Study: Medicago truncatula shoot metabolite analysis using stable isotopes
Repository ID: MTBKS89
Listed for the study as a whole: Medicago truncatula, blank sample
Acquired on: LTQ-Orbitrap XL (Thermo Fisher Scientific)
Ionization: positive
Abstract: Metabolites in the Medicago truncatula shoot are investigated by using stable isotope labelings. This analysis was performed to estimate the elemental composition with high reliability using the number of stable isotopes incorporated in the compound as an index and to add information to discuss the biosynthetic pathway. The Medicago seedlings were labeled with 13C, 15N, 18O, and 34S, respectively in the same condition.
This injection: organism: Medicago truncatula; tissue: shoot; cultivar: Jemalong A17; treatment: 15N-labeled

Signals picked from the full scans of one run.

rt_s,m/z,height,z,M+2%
2800,961.579,5.4e5,-,-
2800,488.272,4.2e5,2,-
2802,975.546,1.2e5,1,-
2803,838.533,1.1e5,1,-
2805,759.533,1.5e5,-,-
2805,847.520,1.4e5,-,-
2805,962.582,1.2e5,-,-
2807,785.591,4.0e5,-,-
2807,616.494,1.6e5,-,-
2807,956.564,1.2e5,2,-
2808,655.514,1.5e5,1,-
2812,595.473,7.7e5,1,10
2812,784.589,7.1e5,-,-
2812,756.556,4.7e5,1,-
2812,760.590,3.9e5,1,-
2812,106.069,3.9e5,-,-
2812,106.180,2.1e5,-,-
2812,106.619,1.8e5,-,-
2814,335.259,7.1e5,1,3
2817,654.511,3.2e5,-,-
2825,797.611,1.1e5,-,-
2827,687.519,1.3e5,1,-
2831,795.604,2.2e5,-,-
2831,791.591,1.3e5,-,-
2832,793.597,2.1e5,-,-
2832,796.607,1.8e5,-,-
2832,792.594,1.6e5,-,-
2834,794.601,2.2e5,-,-
2839,279.160,2.2e5,1,-
2852,841.473,1.8e5,1,12
2854,417.280,1.6e5,1,-
2857,845.504,1.3e5,1,-
2857,840.549,1.2e5,1,-
2859,599.411,1.4e5,1,-
2868,751.295,1.4e5,1,-
2873,841.473,1.7e5,1,-
2873,771.505,1.7e5,1,-
2873,829.509,1.5e5,1,14
2880,383.259,1.2e5,1,-
2885,843.489,1.2e5,1,-
